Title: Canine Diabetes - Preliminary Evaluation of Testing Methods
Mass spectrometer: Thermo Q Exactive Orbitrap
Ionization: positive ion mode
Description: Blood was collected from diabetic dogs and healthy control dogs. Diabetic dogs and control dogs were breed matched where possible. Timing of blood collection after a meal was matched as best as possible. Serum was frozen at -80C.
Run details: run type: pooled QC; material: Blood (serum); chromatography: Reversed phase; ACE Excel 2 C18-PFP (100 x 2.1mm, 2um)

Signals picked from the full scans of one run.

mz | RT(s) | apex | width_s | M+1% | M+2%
118.942 | 148 | 1.3e6 | 203 | 3 | -
141.158 | 148 | 3.3e6 | 4 | - | -
96.159 | 148 | 1.0e6 | 4 | - | -
141.958 | 149 | 5.3e6 | 219 | - | -
125.986 | 149 | 4.3e6 | 276 | - | -
86.096 | 150 | 1.3e6 | 4 | 6 | -
132.102 | 150 | 2.5e7 | 4 | 7 | -
138.122 | 150 | 6.2e7 | 4 | 0 | -
91.113 | 150 | 3.5e6 | 4 | - | -
137.119 | 150 | 1.5e6 | 4 | - | -
79.018 | 151 | 3.4e6 | 227 | - | -
159.969 | 156 | 3.4e6 | 218 | - | -
88.023 | 199 | 2.8e6 | 217 | - | -
188.101 | 200 | 1.5e7 | 5 | 3 | -
182.081 | 200 | 8.1e6 | 5 | 10 | 1
171.074 | 200 | 1.1e6 | 5 | - | -
144.065 | 227 | 2.3e6 | 5 | 7 | -
139.982 | 276 | 8.4e5 | 252 | - | -
136.953 | 280 | 1.1e6 | 204 | - | -
143.996 | 280 | 2.5e6 | 246 | - | -
130.965 | 308 | 9.8e5 | 200 | - | -
84.960 | 314 | 1.6e6 | 203 | - | -
102.970 | 321 | 2.9e6 | 201 | - | -
148.976 | 321 | 1.5e6 | 199 | - | -
120.981 | 321 | 1.5e6 | 199 | - | -
182.985 | 352 | 3.0e6 | 73 | - | -
140.068 | 374 | 1.4e6 | 14 | - | -
99.531 | 374 | 7.5e6 | 126 | - | -
83.060 | 374 | 4.2e6 | 4 | 0 | -
172.106 | 375 | 6.2e7 | 3 | 3 | -
166.086 | 375 | 3.1e7 | 3 | 10 | 1
126.101 | 375 | 7.0e6 | 3 | 2 | -
120.081 | 375 | 3.8e6 | 3 | 8 | -
171.103 | 375 | 2.5e6 | 3 | - | -
189.055 | 388 | 8.7e6 | 3 | 6 | 4
149.063 | 388 | 1.9e6 | 2 | 7 | 4
157.083 | 391 | 9.7e5 | 5 | 6 | -
194.117 | 397 | 1.5e6 | 12 | - | -
137.009 | 398 | 9.5e5 | 3 | 4 | 10
217.104 | 398 | 8.4e5 | 2 | 9 | -
81.520 | 400 | 4.4e6 | 37 | - | -
158.961 | 402 | 1.1e6 | 67 | - | -
135.101 | 409 | 1.3e6 | 2 | 6 | -
157.083 | 409 | 1.1e6 | 2 | 6 | -
81.520 | 410 | 5.0e6 | 8 | - | -
70.012 | 412 | 1.2e6 | 91 | - | -
136.025 | 413 | 2.9e6 | 3 | 1 | 3
234.994 | 413 | 2.4e6 | 3 | 6 | 6
105.037 | 413 | 8.6e7 | 3 | 5 | 5
124.517 | 413 | 2.3e6 | 3 | - | -
87.026 | 413 | 2.2e6 | 2 | 5 | 5
133.032 | 413 | 1.5e6 | 3 | - | -
89.507 | 413 | 1.0e6 | 31 | - | -
81.520 | 413 | 6.0e6 | 7 | - | -
98.512 | 413 | 4.8e6 | 282 | - | -
70.012 | 413 | 1.3e6 | 222 | - | -
81.520 | 418 | 6.2e6 | 1 | - | -
81.520 | 420 | 6.0e6 | 2 | - | -
114.091 | 424 | 1.3e6 | 3 | 7 | -
81.520 | 426 | 6.1e6 | 6 | - | -
89.507 | 426 | 9.7e5 | 15 | - | -
91.027 | 428 | 1.5e6 | 296 | - | -
81.520 | 431 | 6.2e6 | 3 | - | -
81.520 | 435 | 6.7e6 | 4 | - | -
89.507 | 435 | 1.0e6 | 7 | - | -
105.037 | 436 | 3.9e6 | 2 | 5 | -
188.522 | 436 | 1.7e6 | 2 | 15 | -
314.089 | 436 | 1.3e6 | 2 | 14 | 4
81.520 | 437 | 6.6e6 | 2 | - | -
81.520 | 438 | 6.7e6 | 1 | - | -
150.127 | 440 | 2.6e6 | 4 | 12 | -
105.037 | 441 | 4.7e6 | 2 | 5 | 5
188.522 | 441 | 3.6e6 | 2 | 14 | -
314.089 | 441 | 2.3e6 | 2 | 11 | 4
319.045 | 441 | 1.0e6 | 2 | 12 | 5
140.068 | 441 | 1.8e6 | 3 | 5 | -
205.032 | 443 | 1.4e6 | 2 | 7 | 8
81.520 | 444 | 7.7e6 | 5 | - | -
89.507 | 444 | 1.1e6 | 12 | - | -
89.507 | 450 | 1.1e6 | 3 | - | -
90.526 | 452 | 2.1e7 | 313 | - | -
81.520 | 452 | 8.6e6 | 14 | - | -
145.035 | 452 | 1.4e6 | 204 | - | -
89.507 | 452 | 1.2e6 | 5 | - | -
149.117 | 454 | 1.7e6 | 9 | - | -
171.099 | 455 | 2.7e6 | 9 | 7 | -
89.507 | 456 | 1.2e6 | 2 | - | -
89.507 | 458 | 1.1e6 | 1 | - | -
208.115 | 458 | 2.0e8 | 2 | 20 | 1
191.089 | 458 | 4.8e7 | 2 | 14 | -
83.060 | 458 | 1.3e7 | 3 | 5 | -
132.077 | 458 | 1.3e6 | 2 | 6 | -
111.541 | 458 | 9.0e5 | 3 | - | -
415.223 | 458 | 8.5e5 | 1 | 38 | -
205.097 | 458 | 3.5e7 | 2 | 12 | -
111.039 | 458 | 1.0e7 | 3 | - | -
188.070 | 458 | 8.4e6 | 2 | 12 | -
207.110 | 458 | 6.6e6 | 2 | - | -
230.097 | 458 | 4.7e6 | 2 | 14 | -
118.086 | 458 | 3.0e6 | 3 | 7 | -
190.083 | 458 | 1.5e6 | 2 | - | -
162.110 | 458 | 1.4e6 | 2 | 9 | -
89.507 | 460 | 1.1e6 | 2 | - | -
81.520 | 463 | 8.4e6 | 5 | - | -
89.507 | 463 | 1.3e6 | 7 | - | -
130.159 | 469 | 1.1e6 | 3 | - | -
249.058 | 470 | 2.7e6 | 2 | 9 | 9
89.507 | 473 | 1.2e6 | 7 | - | -
198.106 | 473 | 4.2e7 | 2 | 8 | -
180.070 | 473 | 2.4e6 | 2 | 16 | -
89.507 | 475 | 1.3e6 | 2 | - | -
216.138 | 476 | 9.2e5 | 2 | 16 | -
89.507 | 476 | 1.2e6 | 1 | - | -
89.507 | 480 | 1.3e6 | 7 | - | -
89.507 | 485 | 1.3e6 | 2 | - | -
220.115 | 486 | 3.9e6 | 2 | 16 | 1
217.097 | 486 | 9.3e5 | 2 | 14 | -
89.507 | 487 | 1.2e6 | 1 | - | -
89.507 | 488 | 1.2e6 | 1 | - | -
89.507 | 493 | 1.3e6 | 4 | - | -
234.131 | 494 | 3.3e6 | 2 | 16 | 2
231.112 | 494 | 9.4e5 | 2 | 14 | -
89.507 | 500 | 1.4e6 | 3 | - | -
89.507 | 503 | 1.4e6 | 7 | - | -
109.101 | 507 | 1.0e6 | 2 | 8 | -
89.507 | 507 | 1.3e6 | 1 | - | -
89.507 | 508 | 1.3e6 | 1 | - | -
129.007 | 510 | 1.6e6 | 3 | - | -
127.526 | 510 | 1.1e6 | 3 | - | -
134.045 | 511 | 4.5e7 | 2 | 4 | 1
149.521 | 511 | 1.4e7 | 2 | 1 | 2
178.034 | 511 | 9.4e6 | 2 | 6 | 1
138.013 | 511 | 2.8e6 | 2 | - | -
197.008 | 511 | 2.4e6 | 2 | 3 | -
116.034 | 511 | 2.1e6 | 2 | 5 | -
132.029 | 511 | 1.9e6 | 2 | 4 | -
256.078 | 511 | 1.8e6 | 2 | 10 | 1
160.024 | 511 | 1.5e6 | 2 | 5 | -
88.039 | 511 | 1.5e6 | 2 | 3 | -
150.022 | 511 | 1.4e6 | 2 | 14 | -
170.034 | 511 | 1.0e6 | 2 | 14 | -
89.507 | 512 | 1.2e6 | 2 | - | -
245.128 | 512 | 1.5e6 | 2 | 15 | -
89.507 | 513 | 1.3e6 | 2 | - | -
89.507 | 515 | 1.3e6 | 1 | - | -
89.507 | 516 | 1.4e6 | 2 | - | -
89.507 | 518 | 1.4e6 | 3 | - | -
167.083 | 521 | 1.0e7 | 2 | 6 | 1
189.065 | 521 | 1.1e6 | 2 | - | -
89.507 | 523 | 1.4e6 | 2 | - | -
89.507 | 525 | 1.3e6 | 2 | - | -
107.070 | 526 | 1.1e6 | 3 | 5 | -
142.070 | 526 | 1.0e6 | 3 | - | -
163.132 | 526 | 1.1e7 | 3 | 9 | 1
180.159 | 526 | 1.4e6 | 3 | 9 | -
185.114 | 526 | 1.1e7 | 4 | 9 | 1
89.507 | 528 | 1.4e6 | 3 | - | -
167.012 | 531 | 5.8e6 | 273 | - | -
89.507 | 533 | 1.4e6 | 3 | - | -
139.018 | 533 | 8.3e5 | 277 | - | -
239.088 | 535 | 1.5e6 | 3 | 10 | -
89.507 | 542 | 1.5e6 | 9 | - | -
89.507 | 546 | 1.5e6 | 6 | - | -
155.059 | 553 | 1.6e6 | 2 | 16 | -
81.520 | 554 | 1.1e7 | 222 | - | -
89.507 | 554 | 1.5e6 | 3 | - | -
89.507 | 559 | 1.5e6 | 2 | - | -
208.154 | 560 | 9.4e5 | 3 | 10 | -
191.127 | 560 | 3.6e6 | 3 | 10 | 1
213.109 | 561 | 3.6e6 | 3 | 10 | 1
101.060 | 561 | 1.3e6 | 3 | - | -
89.507 | 563 | 1.4e6 | 4 | - | -
89.507 | 565 | 1.4e6 | 3 | - | -
89.507 | 568 | 1.4e6 | 1 | - | -
89.507 | 569 | 1.4e6 | 1 | - | -
89.507 | 570 | 1.4e6 | 2 | - | -
89.507 | 573 | 1.4e6 | 1 | - | -
89.507 | 574 | 1.5e6 | 1 | - | -
89.507 | 575 | 1.5e6 | 1 | - | -
102.535 | 576 | 5.7e6 | 228 | - | -
89.507 | 576 | 1.6e6 | 3 | - | -
89.507 | 579 | 1.6e6 | 2 | - | -
233.078 | 586 | 9.3e5 | 2 | 11 | -
89.507 | 588 | 1.4e6 | 1 | - | -
89.507 | 598 | 1.5e6 | 7 | - | -
89.507 | 599 | 1.5e6 | 2 | - | -
89.507 | 602 | 1.4e6 | 2 | - | -
89.507 | 603 | 1.4e6 | 2 | - | -
94.045 | 605 | 1.9e6 | 237 | - | -
89.507 | 605 | 1.4e6 | 1 | - | -
104.030 | 605 | 1.7e6 | 227 | - | -
89.507 | 606 | 1.5e6 | 3 | - | -
89.507 | 609 | 1.5e6 | 1 | - | -
102.034 | 610 | 6.6e7 | 228 | - | -
89.507 | 612 | 1.5e6 | 3 | - | -
89.507 | 614 | 1.4e6 | 3 | - | -
89.507 | 617 | 1.4e6 | 4 | - | -
89.507 | 621 | 1.4e6 | 4 | - | -
89.507 | 624 | 1.2e6 | 1 | - | -
89.507 | 626 | 1.3e6 | 3 | - | -
89.507 | 628 | 1.3e6 | 2 | - | -
427.265 | 628 | 1.0e6 | 2 | 25 | 4
89.507 | 629 | 1.3e6 | 4 | - | -
244.190 | 633 | 1.6e6 | 2 | 14 | -
89.507 | 633 | 1.1e6 | 1 | - | -
427.265 | 635 | 1.7e6 | 2 | 22 | 3
89.507 | 635 | 1.1e6 | 2 | - | -
227.163 | 637 | 1.2e6 | 2 | 13 | -
89.507 | 640 | 1.1e6 | 2 | - | -
89.507 | 645 | 1.1e6 | 5 | - | -
89.507 | 646 | 1.2e6 | 2 | - | -
122.547 | 646 | 9.6e6 | 261 | - | -
89.507 | 648 | 1.1e6 | 3 | - | -
246.242 | 651 | 1.3e6 | 2 | 16 | -
89.507 | 651 | 1.1e6 | 1 | - | -
148.549 | 652 | 8.4e5 | 3 | - | -
130.086 | 652 | 3.5e7 | 2 | 6 | -
132.102 | 652 | 2.1e7 | 2 | 6 | -
176.091 | 652 | 1.5e7 | 2 | 8 | 1
126.554 | 652 | 3.9e6 | 3 | 1 | 2
135.560 | 652 | 2.7e6 | 2 | - | -
112.075 | 652 | 1.1e6 | 2 | 7 | -
147.067 | 653 | 4.8e6 | 2 | 1 | 2
158.081 | 653 | 2.8e6 | 2 | 7 | -
169.062 | 653 | 2.4e6 | 2 | 15 | -
90.507 | 654 | 8.5e5 | 1 | - | -
89.507 | 654 | 1.1e6 | 3 | - | -
331.247 | 657 | 4.5e6 | 2 | 20 | 3
295.226 | 657 | 1.7e6 | 2 | 20 | 3
140.068 | 657 | 1.7e6 | 14 | - | -
226.127 | 657 | 1.6e6 | 2 | 27 | -
353.229 | 657 | 1.1e6 | 2 | 21 | 4
89.507 | 658 | 1.1e6 | 2 | - | -
89.507 | 659 | 1.1e6 | 3 | - | -
90.507 | 660 | 8.9e5 | 4 | - | -
331.247 | 664 | 6.4e6 | 2 | 19 | 3
226.127 | 664 | 1.6e6 | 2 | 28 | -
353.229 | 664 | 1.5e6 | 2 | 21 | 3
427.266 | 664 | 1.3e6 | 4 | 24 | 4
205.614 | 664 | 9.3e5 | 2 | 23 | -
313.236 | 664 | 8.8e5 | 2 | 20 | -
90.507 | 666 | 9.7e5 | 6 | - | -
89.507 | 667 | 1.0e6 | 3 | - | -
89.507 | 667 | 1.1e6 | 3 | - | -
123.049 | 667 | 1.1e6 | 160 | - | -
134.044 | 670 | 1.1e6 | 2 | 4 | -
90.507 | 670 | 1.0e6 | 4 | - | -
89.507 | 671 | 1.0e6 | 5 | - | -
90.507 | 672 | 1.0e6 | 2 | - | -
90.507 | 673 | 1.0e6 | 2 | - | -
90.507 | 675 | 1.2e6 | 1 | - | -
134.044 | 678 | 1.0e6 | 2 | 5 | -
89.507 | 678 | 1.1e6 | 1 | - | -
228.195 | 679 | 1.1e7 | 15 | 14 | -
250.177 | 679 | 8.7e6 | 16 | 14 | -
158.154 | 679 | 1.1e6 | 2 | 11 | -
90.507 | 680 | 1.2e6 | 7 | - | -
89.507 | 682 | 1.1e6 | 5 | - | -
90.507 | 684 | 1.2e6 | 3 | - | -
89.507 | 685 | 1.0e6 | 2 | - | -
279.093 | 686 | 3.0e6 | 2 | 20 | 2
111.039 | 687 | 9.2e6 | 5 | - | -
249.086 | 687 | 1.1e8 | 2 | 13 | 1
205.097 | 687 | 8.5e7 | 2 | 12 | 1
188.070 | 687 | 2.7e7 | 2 | 12 | 1
83.060 | 687 | 2.4e7 | 3 | 5 | -
305.149 | 687 | 1.4e7 | 2 | 17 | 2
327.130 | 687 | 7.5e6 | 2 | 17 | 2
185.047 | 687 | 7.5e6 | 3 | 18 | -
164.534 | 687 | 3.7e6 | 3 | 17 | -
231.076 | 687 | 2.8e6 | 2 | 12 | -
163.052 | 687 | 2.4e6 | 3 | 19 | -
268.060 | 687 | 1.8e6 | 2 | 23 | -
172.038 | 687 | 1.2e6 | 3 | 17 | -
173.539 | 687 | 1.1e6 | 2 | 17 | -
171.038 | 687 | 9.5e5 | 3 | 19 | -
328.059 | 687 | 8.7e5 | 3 | 20 | -
159.091 | 687 | 4.3e6 | 2 | 10 | -
130.065 | 687 | 3.2e6 | 2 | 9 | -
89.507 | 691 | 1.1e6 | 3 | - | -
81.520 | 691 | 8.0e6 | 21 | - | -
89.507 | 692 | 1.1e6 | 3 | - | -
90.507 | 693 | 1.5e6 | 9 | - | -
89.507 | 695 | 1.1e6 | 2 | - | -
295.226 | 698 | 9.2e5 | 3 | 21 | -
205.614 | 698 | 1.3e6 | 4 | 23 | -
353.229 | 698 | 1.3e6 | 4 | - | -
140.068 | 699 | 1.5e6 | 115 | - | -
331.247 | 700 | 4.8e6 | 4 | 20 | 3
74.060 | 701 | 8.6e5 | 249 | - | -
89.507 | 701 | 1.1e6 | 4 | - | -
89.507 | 704 | 1.1e6 | 1 | - | -
89.507 | 708 | 1.1e6 | 6 | - | -
81.520 | 710 | 7.2e6 | 54 | - | -
89.507 | 712 | 1.2e6 | 2 | - | -
89.507 | 713 | 1.1e6 | 1 | - | -
89.507 | 715 | 1.1e6 | 2 | - | -
89.507 | 716 | 1.2e6 | 1 | - | -
89.507 | 721 | 1.3e6 | 1 | - | -
274.273 | 723 | 6.5e6 | 2 | 16 | 2
89.507 | 724 | 1.3e6 | 2 | - | -
277.179 | 727 | 1.1e6 | 2 | 20 | -
89.507 | 728 | 1.3e6 | 1 | - | -
89.507 | 729 | 1.3e6 | 1 | - | -
89.507 | 729 | 1.3e6 | 2 | - | -
311.184 | 730 | 2.0e6 | 2 | 19 | 3
89.507 | 732 | 1.4e6 | 2 | - | -
89.507 | 735 | 1.4e6 | 3 | - | -
89.507 | 741 | 1.4e6 | 3 | - | -
89.507 | 744 | 1.4e6 | 2 | - | -
354.284 | 744 | 1.0e6 | 2 | 18 | 3
89.507 | 749 | 1.5e6 | 3 | - | -
89.507 | 750 | 1.5e6 | 1 | - | -
89.507 | 751 | 1.5e6 | 1 | - | -
209.153 | 754 | 8.7e5 | 2 | 13 | -
89.507 | 756 | 1.7e6 | 4 | - | -
179.106 | 756 | 9.9e5 | 3 | 13 | -
89.507 | 759 | 1.5e6 | 2 | - | -
89.507 | 762 | 1.6e6 | 6 | - | -
81.520 | 763 | 4.6e6 | 3 | - | -
208.098 | 766 | 1.1e6 | 2 | 24 | -
295.189 | 766 | 6.5e6 | 2 | 19 | 2
89.507 | 766 | 1.7e6 | 3 | - | -
81.520 | 768 | 4.5e6 | 20 | - | -
91.504 | 769 | 1.3e6 | 58 | - | -
89.507 | 771 | 1.6e6 | 4 | - | -
109.022 | 774 | 9.4e5 | 184 | - | -
89.507 | 775 | 1.8e6 | 3 | - | -
299.257 | 777 | 2.0e6 | 2 | 19 | 2
219.137 | 777 | 8.3e5 | 3 | 24 | -
89.507 | 779 | 1.7e6 | 3 | - | -
89.507 | 782 | 1.6e6 | 3 | - | -
209.153 | 785 | 9.9e5 | 2 | 15 | -
110.020 | 787 | 1.4e7 | 192 | - | -
89.507 | 787 | 1.7e6 | 3 | - | -
239.127 | 788 | 9.6e5 | 2 | 16 | -
81.520 | 788 | 3.4e6 | 15 | - | -
183.080 | 791 | 2.7e6 | 3 | 15 | -
89.507 | 792 | 1.6e6 | 2 | - | -
110.522 | 792 | 1.3e6 | 181 | - | -
89.507 | 793 | 1.6e6 | 3 | - | -
89.507 | 796 | 1.6e6 | 2 | - | -
89.507 | 799 | 1.6e6 | 2 | - | -
81.520 | 802 | 2.7e6 | 7 | - | -
91.504 | 802 | 1.8e6 | 36 | - | -
89.507 | 802 | 1.7e6 | 5 | - | -
195.101 | 803 | 1.0e7 | 2 | 12 | 1
111.522 | 804 | 4.1e6 | 77 | - | -
89.507 | 805 | 1.7e6 | 5 | - | -
81.520 | 808 | 2.5e6 | 1 | - | -
130.522 | 808 | 8.8e5 | 136 | - | -
214.252 | 810 | 1.0e6 | 3 | 18 | -
352.305 | 810 | 9.9e5 | 2 | 21 | 5
111.522 | 811 | 4.2e6 | 3 | - | -
81.520 | 811 | 2.2e6 | 5 | - | -
89.507 | 811 | 1.6e6 | 2 | - | -
308.279 | 813 | 1.3e6 | 2 | 20 | 3
313.234 | 813 | 1.0e6 | 2 | 19 | -
291.252 | 813 | 8.3e5 | 2 | 19 | -
89.507 | 814 | 1.6e6 | 1 | - | -
399.249 | 816 | 8.6e6 | 3 | 20 | 3
421.231 | 816 | 3.1e6 | 2 | 20 | 3
89.507 | 816 | 1.6e6 | 3 | - | -
100.510 | 816 | 9.5e5 | 270 | - | -
81.520 | 817 | 2.1e6 | 10 | - | -
109.522 | 819 | 5.6e6 | 256 | - | -
89.507 | 819 | 1.5e6 | 2 | - | -
89.507 | 820 | 1.5e6 | 1 | - | -
111.522 | 821 | 4.5e6 | 10 | - | -
89.507 | 821 | 1.4e6 | 1 | - | -
89.507 | 823 | 1.4e6 | 1 | - | -
111.522 | 823 | 4.2e6 | 3 | - | -
89.507 | 824 | 1.5e6 | 3 | - | -
81.520 | 824 | 1.7e6 | 1 | - | -
111.522 | 824 | 4.5e6 | 2 | - | -
81.520 | 826 | 1.6e6 | 2 | - | -
111.522 | 827 | 4.3e6 | 2 | - | -
89.507 | 828 | 1.4e6 | 3 | - | -
98.014 | 829 | 1.3e6 | 218 | - | -
111.522 | 830 | 4.4e6 | 3 | - | -
89.507 | 830 | 1.4e6 | 2 | - | -
111.522 | 831 | 4.3e6 | 1 | - | -
249.086 | 831 | 9.1e5 | 2 | 16 | -
111.522 | 834 | 4.5e6 | 2 | - | -
89.507 | 834 | 1.4e6 | 3 | - | -
81.520 | 835 | 1.4e6 | 5 | - | -
89.507 | 835 | 1.2e6 | 1 | - | -
99.512 | 836 | 2.4e6 | 284 | - | -
111.522 | 836 | 4.5e6 | 3 | - | -
89.507 | 836 | 1.3e6 | 2 | - | -
89.507 | 838 | 1.2e6 | 2 | - | -
111.522 | 840 | 4.6e6 | 4 | - | -
81.520 | 841 | 1.3e6 | 2 | - | -
89.507 | 842 | 1.3e6 | 2 | - | -
111.522 | 843 | 4.6e6 | 2 | - | -
81.520 | 843 | 1.3e6 | 9 | - | -
111.522 | 844 | 4.7e6 | 1 | - | -
111.522 | 845 | 4.3e6 | 1 | - | -
111.522 | 847 | 4.5e6 | 2 | - | -
111.522 | 849 | 4.6e6 | 2 | - | -
